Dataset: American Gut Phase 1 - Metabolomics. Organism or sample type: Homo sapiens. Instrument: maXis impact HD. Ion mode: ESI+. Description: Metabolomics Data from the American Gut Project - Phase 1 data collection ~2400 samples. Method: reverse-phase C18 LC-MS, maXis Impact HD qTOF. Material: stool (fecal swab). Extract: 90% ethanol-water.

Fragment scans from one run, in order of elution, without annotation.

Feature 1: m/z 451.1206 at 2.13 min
[130.0892, 68]
[153.1310, 81]
[226.9932, 70]
[294.0607, 70]
[331.1725, 123]
[347.1760, 79]
[398.1800, 70]
[445.2246, 81]
[448.2087, 106]
[451.1195, 999]

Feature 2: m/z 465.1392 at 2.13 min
[208.0457, 530]
[210.1006, 575]
[283.1733, 999]
[286.1624, 515]
[305.1568, 832]
[429.0205, 590]
[462.2202, 999]
[462.2495, 817]
[462.2820, 560]
[463.2189, 999]

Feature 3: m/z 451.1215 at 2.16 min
[215.0481, 97]
[266.1052, 57]
[281.1524, 59]
[298.0523, 68]
[334.9968, 82]
[347.1697, 81]
[371.1546, 65]
[403.1023, 57]
[449.1523, 54]
[451.1237, 999]

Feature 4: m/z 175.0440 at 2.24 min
[102.0139, 99]
[104.0304, 72]
[120.0241, 70]
[132.0413, 116]
[135.0506, 89]
[140.0934, 113]
[142.0378, 80]
[146.0416, 113]
[155.0457, 256]
[175.0428, 999]

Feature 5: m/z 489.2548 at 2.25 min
[89.0585, 306]
[133.0842, 176]
[181.0551, 180]
[257.1562, 166]
[266.0846, 133]
[327.2015, 999]
[374.0358, 120]
[424.2502, 137]
[429.1908, 127]
[486.2333, 120]

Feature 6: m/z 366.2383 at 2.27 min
[100.0743, 305]
[274.1534, 123]
[301.1426, 222]
[310.1691, 126]
[319.1486, 163]
[327.9621, 159]
[347.1671, 960]
[360.2515, 146]
[364.1674, 206]
[366.2399, 999]

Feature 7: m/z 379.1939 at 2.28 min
[186.0323, 68]
[251.0958, 96]
[319.1143, 130]
[320.1422, 88]
[332.1852, 75]
[347.0080, 100]
[361.1458, 301]
[377.1367, 147]
[377.2076, 143]
[379.1972, 999]

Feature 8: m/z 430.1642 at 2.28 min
[124.0671, 127]
[128.0910, 117]
[136.0735, 179]
[137.0821, 140]
[164.0698, 410]
[182.0805, 915]
[287.1137, 127]
[287.1400, 179]
[305.1502, 999]
[428.2512, 166]

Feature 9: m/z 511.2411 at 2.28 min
[124.0661, 30]
[246.0576, 32]
[261.9098, 42]
[268.1457, 31]
[349.1804, 229]
[350.1986, 58]
[363.0474, 74]
[501.3934, 36]
[509.1639, 507]
[511.2398, 999]

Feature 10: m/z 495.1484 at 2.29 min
[142.9360, 22]
[215.0272, 23]
[283.1171, 26]
[342.0818, 26]
[375.1878, 37]
[376.2098, 26]
[377.1916, 30]
[395.0406, 24]
[493.1795, 40]
[495.1482, 999]

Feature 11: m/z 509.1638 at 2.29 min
[312.1525, 55]
[327.1453, 55]
[327.1987, 155]
[329.2126, 55]
[349.1843, 117]
[351.1862, 55]
[426.1916, 67]
[468.1167, 91]
[492.1246, 77]
[509.1664, 999]

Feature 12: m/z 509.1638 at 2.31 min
[86.0614, 30]
[116.0666, 31]
[141.0062, 35]
[169.0834, 39]
[239.0867, 38]
[265.1073, 45]
[331.1727, 40]
[415.2713, 32]
[507.2853, 54]
[509.1638, 999]
